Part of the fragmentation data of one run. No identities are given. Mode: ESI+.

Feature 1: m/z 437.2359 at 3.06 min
BEGIN PEAKS
m/z: 159.0071 | I: 41
m/z: 249.0667 | I: 32
m/z: 437.2358 | I: 1000
END PEAKS

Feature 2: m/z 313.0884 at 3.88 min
BEGIN PEAKS
m/z: 92.0499 | I: 136
m/z: 108.0446 | I: 321
m/z: 141.0534 | I: 39
m/z: 154.0612 | I: 82
m/z: 155.0690 | I: 57
m/z: 156.0117 | I: 335
m/z: 156.0771 | I: 1000
m/z: 157.0151 | I: 33
m/z: 157.0796 | I: 98
m/z: 173.0592 | I: 66
m/z: 218.0221 | I: 84
m/z: 230.0801 | I: 58
m/z: 245.1039 | I: 109
m/z: 311.0808 | I: 181
END PEAKS

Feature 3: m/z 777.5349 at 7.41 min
BEGIN PEAKS
m/z: 295.1492 | I: 49
m/z: 459.2296 | I: 48
m/z: 777.5372 | I: 1000
END PEAKS

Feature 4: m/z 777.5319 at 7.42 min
BEGIN PEAKS
m/z: 123.0401 | I: 54
m/z: 209.0790 | I: 86
m/z: 777.5377 | I: 1000
END PEAKS

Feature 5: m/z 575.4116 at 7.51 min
BEGIN PEAKS
m/z: 123.0429 | I: 35
m/z: 123.0793 | I: 43
m/z: 209.0751 | I: 35
m/z: 237.1104 | I: 51
m/z: 255.1162 | I: 41
m/z: 575.4119 | I: 1000
END PEAKS

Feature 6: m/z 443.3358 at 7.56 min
BEGIN PEAKS
m/z: 105.0694 | I: 40
m/z: 121.0646 | I: 46
m/z: 123.0419 | I: 128
m/z: 123.0804 | I: 35
m/z: 165.0912 | I: 40
m/z: 211.0963 | I: 36
m/z: 237.1063 | I: 56
m/z: 251.1289 | I: 65
m/z: 443.3369 | I: 1000
END PEAKS

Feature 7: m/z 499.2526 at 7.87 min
BEGIN PEAKS
m/z: 123.0426 | I: 1000
m/z: 123.0779 | I: 454
m/z: 179.0653 | I: 629
m/z: 179.1065 | I: 486
m/z: 181.0841 | I: 736
m/z: 193.0832 | I: 352
m/z: 235.1328 | I: 449
m/z: 237.1064 | I: 412
m/z: 265.1088 | I: 421
m/z: 267.1183 | I: 375
m/z: 295.1534 | I: 481
END PEAKS

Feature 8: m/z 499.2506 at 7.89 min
BEGIN PEAKS
m/z: 123.0399 | I: 529
m/z: 179.0714 | I: 419
m/z: 181.0833 | I: 555
m/z: 195.1003 | I: 398
m/z: 197.0770 | I: 1000
m/z: 223.0937 | I: 398
m/z: 237.1084 | I: 942
m/z: 255.1210 | I: 403
m/z: 295.1520 | I: 854
m/z: 499.2577 | I: 414
END PEAKS

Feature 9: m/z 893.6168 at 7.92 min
BEGIN PEAKS
m/z: 177.0887 | I: 64
m/z: 893.6191 | I: 1000
END PEAKS

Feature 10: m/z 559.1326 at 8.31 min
BEGIN PEAKS
m/z: 137.0589 | I: 41
m/z: 197.0764 | I: 47
m/z: 209.0804 | I: 57
m/z: 255.1206 | I: 47
m/z: 269.1355 | I: 40
m/z: 319.0748 | I: 32
m/z: 559.1307 | I: 1000
END PEAKS

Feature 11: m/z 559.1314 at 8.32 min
BEGIN PEAKS
m/z: 123.0400 | I: 47
m/z: 179.1081 | I: 52
m/z: 181.0853 | I: 81
m/z: 211.0965 | I: 63
m/z: 223.0990 | I: 56
m/z: 225.0637 | I: 48
m/z: 237.1119 | I: 102
m/z: 253.1436 | I: 51
m/z: 283.0475 | I: 40
m/z: 311.1457 | I: 62
m/z: 559.1304 | I: 1000
END PEAKS

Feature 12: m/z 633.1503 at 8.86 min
BEGIN PEAKS
m/z: 123.0403 | I: 39
m/z: 137.0584 | I: 38
m/z: 165.0523 | I: 32
m/z: 179.0649 | I: 31
m/z: 193.0870 | I: 33
m/z: 197.0810 | I: 54
m/z: 223.0651 | I: 69
m/z: 223.1001 | I: 74
m/z: 225.0605 | I: 30
m/z: 237.1105 | I: 40
m/z: 239.1179 | I: 36
m/z: 277.1390 | I: 50
m/z: 283.1147 | I: 43
m/z: 329.1631 | I: 31
m/z: 351.1810 | I: 51
m/z: 357.0660 | I: 39
m/z: 373.1013 | I: 29
m/z: 633.1509 | I: 1000
END PEAKS

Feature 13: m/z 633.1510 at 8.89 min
BEGIN PEAKS
m/z: 123.0397 | I: 27
m/z: 167.0542 | I: 16
m/z: 181.0821 | I: 51
m/z: 195.1022 | I: 16
m/z: 221.1145 | I: 16
m/z: 223.0650 | I: 23
m/z: 223.0940 | I: 16
m/z: 225.0671 | I: 17
m/z: 251.1276 | I: 20
m/z: 253.1009 | I: 16
m/z: 255.1220 | I: 23
m/z: 299.0656 | I: 18
m/z: 301.0613 | I: 19
m/z: 329.1558 | I: 15
m/z: 357.0699 | I: 55
m/z: 385.1806 | I: 18
m/z: 631.4542 | I: 29
m/z: 633.1515 | I: 1000
END PEAKS

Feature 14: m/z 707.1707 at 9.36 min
BEGIN PEAKS
m/z: 123.0436 | I: 52
m/z: 137.0565 | I: 22
m/z: 179.0670 | I: 19
m/z: 181.0826 | I: 20
m/z: 184.8882 | I: 18
m/z: 195.0990 | I: 32
m/z: 211.0932 | I: 20
m/z: 223.0659 | I: 20
m/z: 223.0943 | I: 20
m/z: 225.0607 | I: 21
m/z: 237.1102 | I: 20
m/z: 295.1538 | I: 29
m/z: 301.0604 | I: 22
m/z: 351.1723 | I: 18
m/z: 355.0705 | I: 32
m/z: 357.0678 | I: 46
m/z: 705.3785 | I: 21
m/z: 707.1683 | I: 1000
END PEAKS

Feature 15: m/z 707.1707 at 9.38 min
BEGIN PEAKS
m/z: 123.0420 | I: 34
m/z: 123.0815 | I: 15
m/z: 137.0590 | I: 25
m/z: 195.1016 | I: 21
m/z: 197.0759 | I: 18
m/z: 211.0939 | I: 18
m/z: 223.0959 | I: 16
m/z: 237.1074 | I: 20
m/z: 295.1481 | I: 36
m/z: 299.0630 | I: 21
m/z: 307.1327 | I: 18
m/z: 311.1497 | I: 16
m/z: 355.0697 | I: 20
m/z: 357.0742 | I: 30
m/z: 367.1756 | I: 17
m/z: 705.3812 | I: 19
m/z: 705.4740 | I: 18
m/z: 707.1700 | I: 1000
END PEAKS

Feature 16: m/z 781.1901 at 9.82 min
BEGIN PEAKS
m/z: 123.0420 | I: 32
m/z: 197.0806 | I: 27
m/z: 209.0789 | I: 39
m/z: 237.1072 | I: 21
m/z: 283.1174 | I: 20
m/z: 284.8173 | I: 19
m/z: 295.1528 | I: 25
m/z: 300.0623 | I: 23
m/z: 311.1490 | I: 27
m/z: 341.1587 | I: 23
m/z: 355.0681 | I: 39
m/z: 356.0679 | I: 37
m/z: 357.0672 | I: 38
m/z: 359.0311 | I: 25
m/z: 360.0311 | I: 23
m/z: 367.1782 | I: 18
m/z: 371.0996 | I: 18
m/z: 781.1905 | I: 1000
END PEAKS

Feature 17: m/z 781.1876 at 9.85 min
BEGIN PEAKS
m/z: 123.0436 | I: 80
m/z: 181.0813 | I: 62
m/z: 195.0966 | I: 51
m/z: 197.0796 | I: 48
m/z: 209.0792 | I: 39
m/z: 223.0925 | I: 53
m/z: 235.1304 | I: 41
m/z: 237.1107 | I: 56
m/z: 281.0474 | I: 37
m/z: 295.1508 | I: 57
m/z: 311.1479 | I: 45
m/z: 323.1445 | I: 41
m/z: 355.0725 | I: 51
m/z: 381.1949 | I: 48
m/z: 409.1831 | I: 34
m/z: 779.3174 | I: 33
m/z: 779.4208 | I: 37
m/z: 781.1863 | I: 1000
END PEAKS

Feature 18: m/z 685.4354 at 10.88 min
BEGIN PEAKS
m/z: 123.0418 | I: 73
m/z: 137.0589 | I: 41
m/z: 179.0681 | I: 33
m/z: 181.0838 | I: 36
m/z: 197.0782 | I: 57
m/z: 209.0782 | I: 41
m/z: 216.9179 | I: 31
m/z: 237.1122 | I: 67
m/z: 253.1382 | I: 36
m/z: 267.1195 | I: 39
m/z: 311.1488 | I: 36
m/z: 323.1467 | I: 52
m/z: 325.1636 | I: 36
m/z: 329.1584 | I: 32
m/z: 351.1764 | I: 32
m/z: 385.1841 | I: 29
m/z: 683.4440 | I: 29
m/z: 685.4365 | I: 1000
END PEAKS

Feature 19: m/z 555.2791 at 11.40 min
BEGIN PEAKS
m/z: 123.0419 | I: 527
m/z: 158.9651 | I: 319
m/z: 181.0850 | I: 453
m/z: 193.0848 | I: 310
m/z: 195.0999 | I: 419
m/z: 197.0803 | I: 294
m/z: 209.0781 | I: 287
m/z: 235.1317 | I: 339
m/z: 237.1105 | I: 1000
m/z: 251.1258 | I: 402
m/z: 267.1211 | I: 248
m/z: 293.1369 | I: 232
m/z: 295.1523 | I: 414
m/z: 309.1686 | I: 210
m/z: 311.1481 | I: 216
m/z: 552.6331 | I: 296
m/z: 553.2979 | I: 306
m/z: 555.2729 | I: 219
END PEAKS

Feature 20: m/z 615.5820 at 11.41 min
BEGIN PEAKS
m/z: 123.0428 | I: 160
m/z: 137.0577 | I: 68
m/z: 158.9652 | I: 49
m/z: 181.0843 | I: 79
m/z: 195.1008 | I: 68
m/z: 197.0780 | I: 62
m/z: 209.0799 | I: 67
m/z: 211.0972 | I: 70
m/z: 237.1093 | I: 134
m/z: 253.1053 | I: 52
m/z: 253.1410 | I: 63
m/z: 267.1220 | I: 46
m/z: 283.1155 | I: 48
m/z: 295.1528 | I: 91
m/z: 311.1467 | I: 94
m/z: 329.1569 | I: 71
m/z: 613.3206 | I: 65
m/z: 615.5821 | I: 1000
END PEAKS

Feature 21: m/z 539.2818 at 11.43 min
BEGIN PEAKS
m/z: 123.0421 | I: 230
m/z: 179.0682 | I: 173
m/z: 181.0851 | I: 414
m/z: 195.1004 | I: 341
m/z: 197.0788 | I: 190
m/z: 235.1320 | I: 189
m/z: 237.1095 | I: 433
m/z: 251.1291 | I: 148
m/z: 267.1183 | I: 125
m/z: 281.2946 | I: 168
m/z: 282.2810 | I: 1000
m/z: 283.2843 | I: 229
m/z: 293.1387 | I: 136
m/z: 295.1516 | I: 279
m/z: 299.3067 | I: 124
m/z: 351.1832 | I: 199
m/z: 537.2764 | I: 227
m/z: 537.3303 | I: 199
END PEAKS

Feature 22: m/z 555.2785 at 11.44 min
BEGIN PEAKS
m/z: 123.0415 | I: 646
m/z: 137.0592 | I: 501
m/z: 179.0669 | I: 279
m/z: 181.0831 | I: 767
m/z: 193.0863 | I: 282
m/z: 195.0992 | I: 509
m/z: 209.0789 | I: 314
m/z: 216.9220 | I: 375
m/z: 223.0947 | I: 376
m/z: 235.1339 | I: 325
m/z: 237.1093 | I: 1000
m/z: 251.1267 | I: 401
m/z: 293.1375 | I: 424
m/z: 295.1521 | I: 492
m/z: 307.1482 | I: 271
m/z: 311.1435 | I: 306
m/z: 552.6381 | I: 563
m/z: 553.2849 | I: 413
END PEAKS

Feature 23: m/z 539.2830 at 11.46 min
BEGIN PEAKS
m/z: 123.0414 | I: 391
m/z: 177.0904 | I: 205
m/z: 181.0841 | I: 367
m/z: 195.0990 | I: 318
m/z: 209.0779 | I: 225
m/z: 223.0959 | I: 180
m/z: 235.1294 | I: 220
m/z: 237.1106 | I: 637
m/z: 251.1244 | I: 172
m/z: 267.1187 | I: 218
m/z: 281.2956 | I: 200
m/z: 282.2820 | I: 1000
m/z: 283.2848 | I: 247
m/z: 295.1512 | I: 181
m/z: 299.3056 | I: 191
m/z: 351.1755 | I: 258
m/z: 537.2764 | I: 240
m/z: 539.2792 | I: 275
END PEAKS

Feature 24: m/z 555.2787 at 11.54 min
BEGIN PEAKS
m/z: 123.0406 | I: 1000
m/z: 137.0576 | I: 535
m/z: 158.9655 | I: 343
m/z: 179.0697 | I: 298
m/z: 181.0832 | I: 864
m/z: 193.0854 | I: 254
m/z: 195.0982 | I: 370
m/z: 197.0769 | I: 350
m/z: 209.0802 | I: 333
m/z: 235.1292 | I: 362
m/z: 237.1108 | I: 722
m/z: 251.1265 | I: 553
m/z: 295.1526 | I: 503
m/z: 311.1487 | I: 281
m/z: 425.2218 | I: 254
m/z: 552.6410 | I: 574
m/z: 553.2973 | I: 478
m/z: 555.2742 | I: 459
END PEAKS

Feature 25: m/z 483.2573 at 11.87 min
BEGIN PEAKS
m/z: 123.0432 | I: 701
m/z: 163.0740 | I: 208
m/z: 177.0882 | I: 206
m/z: 179.0689 | I: 370
m/z: 181.0842 | I: 315
m/z: 193.0842 | I: 264
m/z: 195.1012 | I: 397
m/z: 209.0783 | I: 275
m/z: 223.0949 | I: 340
m/z: 235.1301 | I: 338
m/z: 237.1098 | I: 1000
m/z: 293.1350 | I: 246
m/z: 295.1530 | I: 534
m/z: 351.1784 | I: 244
m/z: 353.1935 | I: 209
m/z: 481.2415 | I: 304
m/z: 481.2705 | I: 253
m/z: 483.2573 | I: 502
END PEAKS

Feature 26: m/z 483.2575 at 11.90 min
BEGIN PEAKS
m/z: 123.0414 | I: 440
m/z: 137.0575 | I: 197
m/z: 179.0665 | I: 383
m/z: 181.0863 | I: 361
m/z: 195.0998 | I: 579
m/z: 197.0811 | I: 207
m/z: 209.0785 | I: 325
m/z: 221.1147 | I: 210
m/z: 223.0937 | I: 240
m/z: 235.1326 | I: 274
m/z: 237.1096 | I: 1000
m/z: 251.1244 | I: 246
m/z: 293.1350 | I: 254
m/z: 295.1508 | I: 556
m/z: 311.1470 | I: 192
m/z: 481.2411 | I: 302
m/z: 481.2752 | I: 369
m/z: 483.2542 | I: 325
END PEAKS

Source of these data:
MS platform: maXis
Run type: blank
Method: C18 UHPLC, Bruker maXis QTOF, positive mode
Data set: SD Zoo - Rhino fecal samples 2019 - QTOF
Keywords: rhino, transition, fecal metabolome
